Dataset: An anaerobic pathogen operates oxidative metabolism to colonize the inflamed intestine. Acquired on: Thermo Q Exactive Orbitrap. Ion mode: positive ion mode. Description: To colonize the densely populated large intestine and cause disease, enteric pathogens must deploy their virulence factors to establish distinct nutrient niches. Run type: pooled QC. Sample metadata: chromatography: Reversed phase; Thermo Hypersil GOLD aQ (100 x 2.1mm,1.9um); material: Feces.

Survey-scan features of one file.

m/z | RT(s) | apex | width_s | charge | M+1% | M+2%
426.321 | 834 | 1.8e6 | 5 | 1 | 26 | -
262.238 | 834 | 1.4e6 | 5 | - | - | -
520.364 | 834 | 9.4e5 | 6 | 1 | 31 | -
503.337 | 834 | 7.0e5 | 6 | - | - | -
353.230 | 836 | 1.2e6 | 11 | 1 | 21 | -
480.278 | 836 | 1.1e6 | 5 | 1 | 35 | -
285.664 | 836 | 6.1e5 | 6 | - | - | -
442.280 | 836 | 4.6e5 | 5 | - | - | -
226.180 | 836 | 4.5e5 | 6 | - | - | -
269.081 | 837 | 1.1e6 | 6 | - | - | -
99.055 | 837 | 3.6e5 | 28 | - | - | -
370.259 | 837 | 3.2e5 | 8 | - | - | -
309.133 | 840 | 4.4e5 | 5 | - | - | -
506.348 | 842 | 5.4e5 | 6 | 1 | 31 | -
305.175 | 842 | 4.4e5 | 6 | 1 | 20 | -
289.237 | 842 | 3.5e5 | 6 | - | - | -
490.291 | 843 | 6.0e5 | 6 | 1 | 28 | -
511.303 | 843 | 4.7e5 | 5 | - | - | -
181.122 | 843 | 4.1e5 | 8 | - | - | -
391.284 | 845 | 5.4e5 | 6 | - | - | -
355.263 | 845 | 3.2e5 | 6 | - | - | -
482.293 | 846 | 1.2e6 | 5 | 1 | 27 | -
299.091 | 846 | 1.0e6 | 6 | - | - | -
74.096 | 846 | 8.3e5 | 17 | - | - | -
522.286 | 846 | 8.1e5 | 5 | 1 | 31 | -
242.284 | 846 | 7.6e5 | 6 | 1 | 15 | -
464.283 | 846 | 6.7e5 | 5 | - | - | -
395.290 | 846 | 3.8e5 | 9 | 1 | 18 | -
326.232 | 848 | 9.7e5 | 6 | - | - | -
412.306 | 848 | 6.6e5 | 6 | 1 | 25 | -
553.295 | 848 | 3.6e5 | 9 | - | - | -
394.226 | 851 | 1.1e6 | 8 | 1 | 17 | -
389.269 | 853 | 2.0e6 | 11 | 1 | 23 | -
353.247 | 853 | 1.2e6 | 5 | 1 | 28 | -
500.304 | 853 | 7.2e5 | 5 | - | - | -
464.283 | 853 | 6.7e5 | 6 | 1 | 30 | -
73.065 | 853 | 3.5e5 | 40 | - | - | -
452.337 | 854 | 8.7e5 | 6 | 1 | 33 | -
371.258 | 854 | 7.2e5 | 6 | 1 | 25 | -
429.261 | 856 | 2.6e6 | 6 | 1 | 25 | -
355.263 | 856 | 1.6e6 | 4 | 1 | 28 | -
422.290 | 856 | 8.9e5 | 6 | - | - | -
285.664 | 856 | 7.7e5 | 4 | 2 | 28 | -
515.315 | 856 | 4.9e5 | 11 | 1 | 43 | -
506.348 | 856 | 4.2e5 | 4 | - | - | -
444.296 | 856 | 3.9e5 | 11 | - | - | -
305.175 | 857 | 1.3e6 | 4 | - | - | -
87.081 | 857 | 7.7e5 | 80 | - | - | -
134.081 | 857 | 6.6e5 | 356 | 1 | 10 | -
106.086 | 857 | 5.7e5 | 35 | - | - | -
428.301 | 857 | 3.2e5 | 4 | - | - | -
361.285 | 860 | 1.0e6 | 5 | - | - | -
74.096 | 860 | 9.9e5 | 17 | - | - | -
550.341 | 862 | 3.8e5 | 6 | - | - | -
491.312 | 862 | 3.6e5 | 5 | 1 | 36 | -
235.169 | 863 | 4.0e5 | 6 | - | - | -
205.159 | 865 | 4.2e5 | 8 | 1 | 14 | -
504.368 | 866 | 1.0e6 | 6 | - | - | -
487.342 | 866 | 6.5e5 | 6 | - | - | -
98.512 | 866 | 4.7e5 | 41 | - | - | -
311.222 | 866 | 4.3e5 | 6 | - | - | -
293.211 | 866 | 3.4e5 | 6 | - | - | -
500.304 | 868 | 2.5e6 | 6 | - | - | -
426.321 | 868 | 1.5e6 | 5 | - | - | -
550.341 | 868 | 4.3e5 | 6 | 1 | 32 | -
373.274 | 868 | 4.3e5 | 5 | - | - | -
680.400 | 868 | 3.5e5 | 6 | - | - | -
490.353 | 869 | 1.4e6 | 6 | - | - | -
473.326 | 869 | 9.0e5 | 6 | 1 | 32 | -
407.279 | 869 | 8.3e5 | 5 | - | - | -
518.384 | 869 | 6.3e5 | 8 | - | - | -
495.308 | 869 | 3.2e5 | 6 | - | - | -
106.086 | 872 | 5.0e5 | 20 | - | - | -
118.086 | 874 | 2.6e6 | 9 | - | - | -
83.061 | 875 | 1.6e6 | 59 | - | - | -
80.050 | 875 | 7.6e5 | 89 | - | - | -
74.096 | 875 | 6.9e5 | 6 | - | - | -
211.169 | 875 | 4.9e5 | 11 | 1 | 21 | -
193.159 | 875 | 4.6e5 | 12 | 1 | 14 | -
110.020 | 877 | 5.3e5 | 58 | - | - | -
511.303 | 877 | 3.8e5 | 7 | 1 | 40 | -
76.039 | 877 | 3.4e5 | 69 | - | - | -
249.206 | 878 | 4.7e5 | 6 | - | - | -
959.521 | 880 | 1.8e6 | 5 | 1 | 50 | -
517.316 | 880 | 5.2e5 | 5 | 1 | 39 | -
482.348 | 880 | 4.7e5 | 8 | - | - | -
225.196 | 880 | 3.5e5 | 5 | - | - | -
85.085 | 881 | 5.9e5 | 27 | - | - | -
98.512 | 881 | 4.9e5 | 15 | - | - | -
424.306 | 883 | 1.3e6 | 8 | - | - | -
321.170 | 883 | 6.0e5 | 6 | - | - | -
167.013 | 883 | 3.1e5 | 159 | - | - | -
389.268 | 884 | 9.0e5 | 6 | 1 | 25 | -
74.096 | 884 | 7.8e5 | 21 | - | - | -
80.050 | 884 | 7.5e5 | 17 | - | - | -
407.279 | 886 | 5.7e5 | 6 | - | - | -
106.086 | 886 | 5.2e5 | 9 | - | - | -
272.186 | 888 | 1.7e6 | 5 | 1 | 15 | -
255.159 | 888 | 1.4e6 | 6 | 1 | 17 | -
300.217 | 888 | 1.1e6 | 6 | 1 | 15 | -
373.274 | 889 | 2.3e6 | 4 | - | - | -
965.508 | 889 | 1.6e6 | 4 | 1 | 48 | -
441.373 | 889 | 6.2e5 | 6 | 1 | 31 | -
423.362 | 889 | 4.2e5 | 6 | - | - | -
106.086 | 891 | 5.8e5 | 13 | - | - | -
371.258 | 892 | 4.5e5 | 8 | - | - | -
235.169 | 894 | 1.1e6 | 6 | - | - | -
74.096 | 894 | 7.8e5 | 10 | - | - | -
87.081 | 894 | 7.7e5 | 24 | - | - | -
407.279 | 895 | 1.2e6 | 4 | - | - | -
80.050 | 895 | 7.2e5 | 6 | - | - | -
81.521 | 895 | 6.0e5 | 107 | - | - | -
454.353 | 896 | 1.9e6 | 9 | 1 | 29 | -
431.277 | 896 | 1.1e6 | 9 | 1 | 29 | -
382.258 | 896 | 5.1e5 | 6 | - | - | -
106.578 | 896 | 5.0e5 | 9 | - | - | -
359.183 | 896 | 5.0e5 | 6 | - | - | -
516.255 | 896 | 4.8e5 | 9 | - | - | -
274.201 | 896 | 3.1e5 | 15 | - | - | -
83.061 | 898 | 2.1e6 | 83 | - | - | -
546.309 | 898 | 7.2e5 | 7 | 1 | 28 | -
102.034 | 899 | 4.6e5 | 59 | - | - | -
564.357 | 899 | 4.0e5 | 5 | - | - | -
99.055 | 899 | 4.0e5 | 70 | - | - | -
113.964 | 899 | 3.5e5 | 113 | - | - | -
295.227 | 899 | 3.2e5 | 9 | - | - | -
441.373 | 901 | 1.1e6 | 5 | 1 | 30 | -
423.362 | 901 | 7.1e5 | 5 | - | - | -
935.497 | 901 | 5.6e5 | 5 | - | - | -
599.395 | 901 | 4.7e5 | 5 | - | - | -
635.415 | 901 | 4.4e5 | 5 | - | - | -
489.321 | 901 | 3.9e5 | 5 | - | - | -
617.405 | 901 | 3.4e5 | 5 | - | - | -
277.180 | 903 | 5.6e5 | 5 | - | - | -
106.086 | 903 | 4.7e5 | 11 | - | - | -
797.468 | 904 | 1.5e6 | 5 | - | - | -
272.222 | 906 | 4.8e5 | 6 | - | - | -
80.050 | 907 | 8.6e5 | 9 | - | - | -
85.085 | 907 | 5.4e5 | 6 | - | - | -
548.325 | 907 | 4.9e5 | 6 | 1 | 25 | -
450.358 | 907 | 3.5e5 | 7 | 1 | 28 | -
230.248 | 910 | 1.5e6 | 5 | - | - | -
357.279 | 910 | 1.1e6 | 5 | 1 | 23 | -
285.076 | 910 | 4.5e5 | 5 | - | - | -
451.164 | 910 | 3.4e5 | 5 | - | - | -
106.086 | 910 | 4.5e5 | 19 | - | - | -
767.457 | 912 | 5.0e5 | 5 | - | - | -
317.269 | 913 | 8.4e5 | 4 | - | - | -
404.207 | 915 | 1.6e6 | 5 | - | - | -
432.238 | 915 | 1.4e6 | 5 | - | - | -
90.526 | 915 | 7.6e5 | 60 | - | - | -
387.180 | 915 | 7.1e5 | 6 | - | - | -
281.247 | 915 | 5.0e5 | 4 | - | - | -
299.258 | 915 | 4.2e5 | 4 | - | - | -
391.284 | 916 | 1.9e6 | 6 | 1 | 27 | -
87.081 | 916 | 7.6e5 | 12 | - | - | -
288.253 | 920 | 8.4e5 | 6 | 1 | 18 | -
501.321 | 921 | 6.3e5 | 5 | 1 | 38 | -
272.258 | 921 | 4.3e5 | 6 | - | - | -
102.128 | 921 | 3.3e5 | 79 | - | - | -
87.081 | 923 | 6.7e5 | 6 | - | - | -
258.206 | 924 | 6.3e5 | 6 | - | - | -
110.020 | 924 | 6.2e5 | 8 | - | - | -
336.180 | 926 | 1.9e6 | 6 | - | - | -
74.096 | 926 | 1.4e6 | 93 | - | - | -
364.211 | 926 | 1.3e6 | 6 | - | - | -
319.154 | 926 | 1.2e6 | 6 | - | - | -
200.237 | 926 | 8.0e5 | 6 | - | - | -
488.275 | 927 | 2.6e6 | 6 | 1 | 29 | 5
533.333 | 927 | 3.9e5 | 6 | 1 | 28 | -
306.183 | 929 | 4.7e5 | 6 | - | - | -
113.964 | 929 | 3.5e5 | 26 | - | - | -
172.170 | 932 | 9.7e5 | 6 | - | - | -
80.050 | 932 | 8.3e5 | 25 | - | - | -
99.055 | 932 | 4.1e5 | 9 | - | - | -
118.086 | 933 | 2.4e6 | 11 | - | - | -
534.346 | 933 | 4.1e5 | 5 | 1 | 33 | -
214.253 | 936 | 1.1e6 | 6 | - | - | -
357.278 | 936 | 6.9e5 | 9 | 1 | 27 | -
311.185 | 936 | 4.1e5 | 6 | - | - | -
315.253 | 938 | 1.1e6 | 5 | - | - | -
297.242 | 938 | 7.5e5 | 5 | - | - | -
360.310 | 938 | 6.1e5 | 5 | - | - | -
327.008 | 938 | 3.8e5 | 6 | - | - | -
375.289 | 938 | 3.6e5 | 8 | 1 | 27 | -
279.232 | 938 | 3.6e5 | 5 | - | - | -
329.005 | 938 | 3.5e5 | 6 | - | - | -
272.258 | 940 | 9.5e5 | 6 | 1 | 17 | -
90.526 | 940 | 8.0e5 | 22 | - | - | -
110.020 | 940 | 6.9e5 | 21 | - | - | -
102.034 | 940 | 4.8e5 | 11 | - | - | -
106.086 | 940 | 4.5e5 | 24 | - | - | -
81.521 | 940 | 3.4e5 | 11 | - | - | -
80.050 | 944 | 9.6e5 | 10 | - | - | -
107.967 | 944 | 4.8e5 | 70 | - | - | -
99.055 | 946 | 4.1e5 | 13 | - | - | -
235.169 | 946 | 4.1e5 | 6 | 1 | 17 | -
118.086 | 948 | 2.5e6 | 21 | - | - | -
413.266 | 948 | 1.9e6 | 4 | 1 | 26 | -
373.274 | 948 | 1.3e6 | 4 | 1 | 25 | -
81.521 | 948 | 5.0e5 | 9 | - | - | -
87.081 | 950 | 7.8e5 | 9 | - | - | -
89.507 | 950 | 3.8e5 | 118 | - | - | -
76.039 | 953 | 3.1e5 | 9 | - | - | -
110.020 | 954 | 7.6e5 | 18 | - | - | -
113.964 | 954 | 3.7e5 | 18 | - | - | -
102.034 | 955 | 4.9e5 | 15 | - | - | -
106.086 | 956 | 3.9e5 | 22 | - | - | -
389.268 | 958 | 1.2e6 | 5 | 1 | 27 | -
448.218 | 958 | 4.4e5 | 5 | - | - | -
411.250 | 958 | 3.2e5 | 5 | - | - | -
98.512 | 960 | 6.7e5 | 18 | - | - | -
102.034 | 962 | 4.5e5 | 5 | - | - | -
485.326 | 962 | 4.3e5 | 4 | 1 | 32 | -
90.526 | 963 | 8.1e5 | 64 | - | - | -
98.512 | 963 | 6.8e5 | 12 | - | - | -
80.050 | 964 | 9.6e5 | 29 | - | - | -
87.081 | 965 | 8.5e5 | 15 | - | - | -
432.238 | 968 | 6.0e5 | 6 | 1 | 26 | -
460.269 | 968 | 4.2e5 | 6 | 1 | 29 | -
315.253 | 968 | 3.3e5 | 6 | - | - | -
118.086 | 969 | 2.3e6 | 32 | - | - | -
256.227 | 969 | 5.5e5 | 9 | 1 | 16 | -
85.085 | 969 | 4.4e5 | 10 | 1 | 3 | -
99.055 | 969 | 4.2e5 | 15 | - | - | -
106.086 | 969 | 3.7e5 | 23 | - | - | -
195.102 | 973 | 4.2e5 | 6 | 1 | 12 | -
113.964 | 973 | 3.6e5 | 13 | - | - | -
227.201 | 974 | 3.7e5 | 6 | 1 | 16 | -
302.305 | 975 | 2.7e6 | 5 | 1 | 19 | -
92.037 | 975 | 7.4e5 | 106 | - | - | -
98.512 | 975 | 5.8e5 | 7 | - | - | -
81.521 | 975 | 4.0e5 | 20 | - | - | -
330.264 | 977 | 4.2e5 | 6 | 1 | 21 | -
198.185 | 978 | 7.1e5 | 6 | - | - | -
85.085 | 978 | 4.7e5 | 14 | - | - | -
258.279 | 978 | 3.9e5 | 4 | - | - | -
110.020 | 980 | 8.5e5 | 26 | - | - | -
318.300 | 980 | 7.7e5 | 6 | - | - | -
92.037 | 980 | 7.0e5 | 6 | - | - | -
99.055 | 982 | 4.3e5 | 8 | - | - | -
107.967 | 984 | 5.2e5 | 17 | - | - | -
490.353 | 985 | 3.8e5 | 4 | - | - | -
113.964 | 985 | 3.3e5 | 7 | - | - | -
288.253 | 986 | 1.6e6 | 5 | 1 | 16 | -
371.327 | 986 | 9.1e5 | 5 | 1 | 22 | -
277.922 | 989 | 3.4e5 | 44 | - | - | -
249.185 | 992 | 1.1e6 | 6 | 1 | 17 | -
89.507 | 992 | 4.9e5 | 134 | - | - | -
113.964 | 992 | 3.3e5 | 8 | - | - | -
307.188 | 992 | 3.3e5 | 15 | 1 | 20 | -
302.233 | 994 | 1.4e6 | 12 | 1 | 15 | -
80.050 | 994 | 1.1e6 | 25 | - | - | -
500.260 | 994 | 9.9e5 | 9 | - | - | -
87.081 | 994 | 8.6e5 | 33 | 1 | 7 | -
81.521 | 994 | 5.2e5 | 6 | - | - | -
330.264 | 994 | 4.7e5 | 16 | 1 | 24 | -
73.065 | 994 | 4.4e5 | 19 | 1 | 6 | -
452.337 | 994 | 3.7e5 | 5 | 1 | 25 | -
228.269 | 994 | 3.6e5 | 5 | - | - | -
106.086 | 994 | 3.4e5 | 84 | - | - | -
285.206 | 994 | 3.4e5 | 12 | 1 | 14 | -
436.342 | 995 | 1.4e6 | 5 | - | - | -
373.274 | 995 | 1.3e6 | 6 | - | - | -
92.037 | 995 | 8.5e5 | 21 | - | - | -
98.512 | 995 | 5.9e5 | 6 | - | - | -
111.020 | 997 | 3.2e5 | 32 | - | - | -
300.290 | 998 | 5.4e5 | 4 | - | - | -
102.034 | 998 | 5.3e5 | 12 | - | - | -
426.261 | 998 | 4.7e5 | 9 | - | - | -
74.096 | 1000 | 1.6e6 | 11 | - | - | -
98.512 | 1000 | 6.5e5 | 14 | - | - | -
244.227 | 1000 | 3.4e5 | 6 | - | - | -
113.964 | 1000 | 3.1e5 | 13 | - | - | -
110.020 | 1001 | 8.7e5 | 37 | - | - | -
81.521 | 1001 | 4.1e5 | 9 | - | - | -
332.279 | 1003 | 5.2e5 | 6 | - | - | -
102.128 | 1005 | 4.5e5 | 26 | - | - | -
73.065 | 1005 | 3.5e5 | 8 | - | - | -
203.143 | 1006 | 1.5e6 | 5 | 1 | 14 | -
362.899 | 1006 | 3.2e5 | 43 | - | - | -
304.300 | 1007 | 4.2e5 | 5 | - | - | -
258.279 | 1009 | 2.6e6 | 5 | 1 | 18 | -
92.037 | 1011 | 8.5e5 | 6 | - | - | -
81.521 | 1011 | 3.6e5 | 11 | - | - | -
87.081 | 1012 | 7.5e5 | 7 | - | - | -
99.055 | 1013 | 4.7e5 | 10 | - | - | -
83.061 | 1013 | 1.9e6 | 44 | 1 | 1 | -
74.060 | 1013 | 3.8e5 | 67 | - | - | -
302.305 | 1014 | 4.9e5 | 4 | 1 | 19 | -
87.081 | 1017 | 7.8e5 | 7 | - | - | -
98.512 | 1017 | 5.7e5 | 9 | - | - | -
74.096 | 1018 | 2.2e6 | 4 | - | - | -
107.967 | 1018 | 6.2e5 | 30 | - | - | -
99.055 | 1019 | 4.7e5 | 30 | - | - | -
80.050 | 1020 | 1.1e6 | 16 | - | - | -
85.085 | 1020 | 4.3e5 | 23 | - | - | -
90.526 | 1020 | 7.4e5 | 55 | - | - | -
110.020 | 1021 | 6.4e5 | 2 | - | - | -
73.065 | 1021 | 3.9e5 | 17 | - | - | -
98.512 | 1022 | 5.4e5 | 5 | - | - | -
200.201 | 1026 | 2.0e6 | 6 | 1 | 13 | -
440.277 | 1026 | 3.9e5 | 6 | 1 | 18 | -
102.034 | 1027 | 6.5e5 | 7 | - | - | -
81.521 | 1027 | 4.2e5 | 34 | - | - | -
483.345 | 1027 | 3.5e5 | 5 | 1 | 37 | -
98.512 | 1030 | 5.9e5 | 19 | - | - | -
102.034 | 1031 | 5.2e5 | 16 | - | - | -
92.037 | 1033 | 9.0e5 | 25 | - | - | -
87.081 | 1033 | 8.5e5 | 30 | - | - | -
502.293 | 1033 | 7.7e5 | 6 | - | - | -
102.128 | 1033 | 6.6e5 | 44 | - | - | -
73.065 | 1033 | 3.8e5 | 14 | - | - | -
330.337 | 1036 | 4.3e5 | 6 | - | - | -
193.159 | 1037 | 1.7e6 | 8 | 1 | 16 | -
440.277 | 1037 | 4.8e5 | 6 | - | - | -
118.086 | 1039 | 2.1e6 | 17 | - | - | -
311.126 | 1039 | 7.8e5 | 6 | - | - | -
396.104 | 1039 | 3.4e5 | 6 | - | - | -
267.172 | 1040 | 8.3e5 | 5 | 1 | 14 | -
98.512 | 1044 | 4.6e5 | 8 | - | - | -
110.020 | 1045 | 8.1e5 | 19 | - | - | -
107.967 | 1045 | 6.4e5 | 22 | - | - | -
267.172 | 1046 | 1.1e6 | 5 | 1 | 13 | -
92.037 | 1046 | 9.7e5 | 20 | - | - | -
102.034 | 1046 | 6.6e5 | 20 | - | - | -
73.065 | 1048 | 3.3e5 | 10 | - | - | -
110.020 | 1050 | 7.2e5 | 14 | - | - | -
99.055 | 1051 | 5.2e5 | 9 | - | - | -
235.169 | 1052 | 5.0e5 | 4 | 1 | 16 | -
118.086 | 1052 | 2.0e6 | 8 | - | - | -
107.967 | 1052 | 6.5e5 | 9 | - | - | -
102.128 | 1053 | 5.9e5 | 11 | - | - | -
98.512 | 1056 | 5.0e5 | 9 | - | - | -
73.065 | 1057 | 3.6e5 | 12 | - | - | -
271.169 | 1057 | 7.6e5 | 4 | 1 | 21 | -
98.512 | 1058 | 5.0e5 | 16 | - | - | -
277.922 | 1060 | 4.1e5 | 119 | - | - | -
118.086 | 1061 | 1.9e6 | 13 | - | - | -
92.037 | 1064 | 9.1e5 | 13 | - | - | -
110.020 | 1064 | 7.1e5 | 40 | - | - | -
81.521 | 1064 | 3.7e5 | 44 | - | - | -
80.050 | 1067 | 1.3e6 | 13 | - | - | -
85.085 | 1067 | 3.8e5 | 8 | - | - | -
102.034 | 1069 | 5.5e5 | 23 | - | - | -
295.227 | 1069 | 4.8e5 | 8 | 1 | 17 | -
102.128 | 1070 | 5.4e5 | 8 | - | - | -
90.526 | 1072 | 6.5e5 | 8 | - | - | -
74.096 | 1073 | 2.5e6 | 17 | - | - | -
92.037 | 1073 | 9.6e5 | 20 | - | - | -
304.300 | 1075 | 2.4e6 | 6 | 1 | 23 | -
454.293 | 1075 | 1.2e6 | 5 | - | - | -
316.285 | 1075 | 3.9e5 | 6 | - | - | -
258.243 | 1075 | 3.6e5 | 14 | 1 | 15 | -
118.086 | 1076 | 1.9e6 | 41 | - | - | -
80.050 | 1076 | 1.4e6 | 9 | - | - | -
102.128 | 1076 | 5.6e5 | 9 | - | - | -
295.227 | 1079 | 4.1e5 | 5 | - | - | -
87.081 | 1081 | 8.1e5 | 29 | - | - | -
90.526 | 1081 | 6.3e5 | 9 | - | - | -
480.308 | 1081 | 6.2e5 | 6 | - | - | -
496.340 | 1085 | 9.1e5 | 6 | 1 | 23 | -
293.097 | 1085 | 6.4e5 | 6 | 1 | 21 | -
98.512 | 1090 | 4.8e5 | 15 | - | - | -
279.159 | 1093 | 2.0e6 | 8 | 1 | 17 | -
80.050 | 1093 | 1.5e6 | 19 | - | - | -
301.141 | 1093 | 7.4e5 | 8 | 1 | 17 | -
112.018 | 1093 | 4.1e5 | 44 | - | - | -
192.944 | 1093 | 3.5e5 | 196 | - | - | -
99.055 | 1094 | 6.2e5 | 44 | - | - | -
480.308 | 1094 | 3.2e5 | 6 | 1 | 23 | -
149.023 | 1095 | 7.7e5 | 8 | 1 | 10 | -
324.217 | 1095 | 5.7e5 | 8 | 1 | 17 | -
107.967 | 1100 | 7.0e5 | 49 | - | - | -
92.037 | 1101 | 1.0e6 | 14 | - | - | -
389.111 | 1101 | 8.3e5 | 4 | 1 | 30 | -
411.094 | 1101 | 5.6e5 | 4 | - | - | -
371.101 | 1101 | 3.1e5 | 4 | - | - | -
111.020 | 1103 | 1.0e6 | 50 | - | - | -
99.055 | 1106 | 5.1e5 | 11 | - | - | -
92.037 | 1108 | 9.9e5 | 7 | - | - | -
102.128 | 1108 | 6.3e5 | 18 | - | - | -
98.512 | 1111 | 4.4e5 | 17 | - | - | -
118.086 | 1112 | 1.7e6 | 6 | - | - | -
110.020 | 1112 | 5.7e5 | 11 | - | - | -
92.037 | 1114 | 1.0e6 | 22 | - | - | -
297.242 | 1114 | 1.0e6 | 7 | 1 | 16 | -
81.521 | 1114 | 4.0e5 | 15 | - | - | -
118.086 | 1118 | 1.7e6 | 7 | - | - | -
80.050 | 1118 | 1.6e6 | 24 | - | - | -
83.061 | 1119 | 1.9e6 | 28 | - | - | -
111.020 | 1119 | 1.4e6 | 16 | - | - | -
90.526 | 1119 | 7.3e5 | 27 | - | - | -
102.034 | 1119 | 6.9e5 | 6 | - | - | -
102.128 | 1119 | 6.8e5 | 19 | 1 | 8 | -
415.114 | 1121 | 3.2e5 | 6 | - | - | -
134.082 | 1121 | 3.1e5 | 10 | - | - | -
99.055 | 1122 | 5.3e5 | 20 | - | - | -
228.232 | 1122 | 4.2e5 | 7 | 1 | 12 | -
283.263 | 1124 | 5.5e5 | 6 | 1 | 17 | -
